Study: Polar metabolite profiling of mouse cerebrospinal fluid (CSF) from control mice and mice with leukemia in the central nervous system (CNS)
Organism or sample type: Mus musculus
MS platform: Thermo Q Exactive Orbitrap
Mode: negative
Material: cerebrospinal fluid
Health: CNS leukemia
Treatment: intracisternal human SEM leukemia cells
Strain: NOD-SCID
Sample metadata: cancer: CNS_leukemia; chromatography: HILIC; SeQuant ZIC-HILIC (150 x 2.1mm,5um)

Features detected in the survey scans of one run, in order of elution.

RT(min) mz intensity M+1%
0.20 80.965 1.5e6 -
0.20 75.009 1.2e6 -
0.20 88.004 9.0e5 -
0.35 123.902 8.6e5 -
0.40 128.035 2.5e6 -
0.40 272.003 4.3e5 -
0.60 80.965 1.5e6 -
0.60 120.067 1.3e6 -
0.75 123.056 9.3e5 -
0.85 96.970 1.1e6 -
0.85 109.041 6.7e5 -
0.90 89.024 2.2e6 -
0.90 75.009 1.1e6 -
0.90 88.004 8.0e5 -
1.03 120.067 1.2e6 -
1.08 99.009 8.1e5 -
1.25 75.009 1.0e6 -
1.25 100.986 4.6e5 -
1.27 88.004 7.7e5 -
1.66 123.056 8.4e5 -
1.68 120.067 1.3e6 -
1.68 165.041 8.6e5 -
1.70 412.967 3.9e5 -
1.74 435.959 3.0e6 -
1.74 362.971 1.1e6 -
1.74 88.004 1.0e6 -
1.74 318.980 9.5e5 -
1.74 317.143 6.6e5 -
1.75 268.983 8.1e5 -
1.76 89.024 2.0e6 -
1.76 325.185 2.0e6 36
1.76 266.032 1.2e6 -
1.76 154.995 1.1e6 -
1.76 799.255 6.9e5 -
1.76 225.010 4.7e5 -
1.78 265.148 1.7e6 -
1.78 306.027 4.7e5 -
1.79 735.176 4.8e6 49
1.79 423.021 3.3e6 -
1.79 868.987 1.8e6 43
1.79 416.948 1.1e6 -
1.79 280.953 1.0e6 -
1.79 879.979 1.0e6 -
1.79 295.138 1.0e6 -
1.79 337.013 9.3e5 -
1.79 239.060 8.3e5 -
1.79 135.986 8.0e5 -
1.79 388.061 7.9e5 -
1.79 283.138 6.5e5 -
1.79 269.132 5.7e5 -
1.79 94.337 5.2e5 -
1.79 237.117 4.6e5 -
1.81 276.988 4.1e6 13
1.81 180.013 3.6e6 -
1.81 350.017 2.6e6 -
1.81 260.993 2.6e6 -
1.81 94.226 2.2e6 -
1.81 798.253 2.1e6 -
1.81 259.985 2.0e6 -
1.81 815.032 2.0e6 -
1.81 506.979 1.9e6 -
1.81 226.030 1.9e6 -
1.81 426.988 1.8e6 -
1.81 209.085 1.7e6 -
1.81 154.002 1.5e6 -
1.81 185.969 1.5e6 -
1.81 290.991 1.5e6 -
1.81 689.156 1.3e6 40
1.81 336.012 1.2e6 -
1.81 422.771 1.1e6 -
1.81 299.149 1.0e6 -
1.81 94.224 1.0e6 -
1.81 847.089 1.0e6 -
1.81 363.978 9.3e5 -
1.81 218.986 8.2e5 -
1.81 373.992 7.9e5 -
1.81 309.154 6.9e5 -
1.81 409.986 6.8e5 -
1.81 647.107 5.9e5 -
1.81 279.124 5.2e5 -
1.81 225.927 5.0e5 -
1.83 391.025 2.9e6 22
1.83 224.002 2.0e6 -
1.83 334.001 6.3e5 -
1.84 420.034 5.0e6 21
1.84 94.113 3.5e6 -
1.84 878.977 2.2e6 -
1.84 832.989 1.9e6 -
1.84 105.751 1.7e6 -
1.84 168.966 1.6e6 -
1.84 94.753 1.4e6 -
1.84 257.982 1.2e6 -
1.84 378.968 1.1e6 -
1.84 108.004 1.1e6 -
1.84 179.017 8.8e5 -
1.84 223.101 7.8e5 -
1.84 94.335 7.5e5 -
1.84 277.975 6.6e5 -
1.84 289.980 4.5e5 -
1.86 275.980 5.0e6 -
1.86 335.009 4.7e6 -
1.86 308.981 3.5e6 18
1.86 341.061 8.4e5 -
1.86 633.092 8.3e5 -
1.87 408.982 4.7e6 -
1.87 427.000 2.0e6 -
1.87 257.990 1.6e6 -
1.87 227.017 1.6e6 -
1.87 154.996 1.5e6 -
1.87 410.979 1.4e6 -
1.87 305.019 1.4e6 -
1.87 383.009 1.3e6 -
1.87 305.975 1.3e6 -
1.87 154.003 1.3e6 -
1.87 423.230 1.2e6 -
1.87 151.981 1.2e6 -
1.87 379.204 1.0e6 -
1.87 321.001 9.7e5 -
1.87 310.174 7.6e5 -
1.87 243.011 6.4e5 -
1.87 239.129 6.4e5 -
1.87 316.011 5.6e5 -
1.87 267.025 5.5e5 -
1.87 226.109 5.4e5 -
1.87 378.807 5.2e5 -
1.87 413.197 3.9e5 -
1.89 382.998 1.3e6 -
1.89 336.022 1.2e6 -
1.89 698.011 8.6e5 -
1.89 619.076 7.0e5 -
1.89 393.023 4.5e6 21
1.89 422.959 2.5e6 -
1.89 212.002 1.9e6 -
1.89 378.975 1.9e6 -
1.89 123.999 1.7e6 -
1.89 226.009 1.5e6 -
1.89 210.041 1.0e6 -
1.89 168.989 9.6e5 -
1.89 107.991 9.5e5 -
1.89 423.044 8.5e5 -
1.89 223.134 7.3e5 -
1.89 438.990 6.0e5 -
1.89 242.020 5.6e5 -
1.89 318.998 5.5e5 -
1.89 693.138 5.0e5 -
1.92 309.171 2.9e6 -
1.92 583.932 1.5e6 27
1.92 195.070 1.4e6 -
1.92 199.170 1.3e6 -
1.92 332.975 8.6e5 -
1.92 375.997 7.4e5 -
1.92 249.150 7.2e5 -
1.92 354.102 5.8e5 -
1.92 282.208 5.0e5 -
1.92 334.972 4.6e5 -
1.92 237.080 4.3e5 -
1.92 634.088 3.9e5 -
1.94 269.140 7.8e5 -
1.94 273.478 7.3e5 -
1.95 456.975 3.2e6 25
1.95 503.974 2.4e6 27
1.95 352.982 1.5e6 -
1.95 185.155 9.2e5 -
1.95 253.145 7.4e5 -
1.95 485.992 6.2e5 -
1.95 423.225 6.0e5 -
1.95 323.000 5.6e5 -
1.95 283.265 4.5e5 -
1.95 579.937 4.0e5 -
1.97 349.978 2.3e6 -
1.97 639.902 1.7e6 -
1.97 551.956 1.5e6 -
1.97 251.483 9.0e5 19
1.97 605.059 8.9e5 -
1.97 350.985 3.3e6 -
1.97 272.096 1.5e6 -
1.97 296.037 1.2e6 -
1.97 332.984 1.0e6 -
1.97 229.064 1.0e6 -
1.97 422.765 6.0e5 -
1.97 780.968 4.6e5 -
1.97 151.040 4.0e5 -
2.00 230.997 4.2e6 -
2.00 302.061 3.3e6 22
2.00 249.032 2.8e6 14
2.00 165.041 2.6e6 -
2.00 454.987 1.6e6 25
2.00 673.038 1.5e6 38
2.00 181.054 1.3e6 -
2.00 138.002 1.1e6 -
2.00 770.060 1.1e6 -
2.00 175.088 9.8e5 -
2.00 423.035 6.6e5 -
2.00 282.018 5.4e5 -
2.00 515.992 5.3e5 -
2.00 640.905 5.0e5 -
2.00 123.015 4.7e5 -
2.02 376.974 1.5e6 19
2.03 591.945 1.6e6 30
2.03 212.012 1.3e6 -
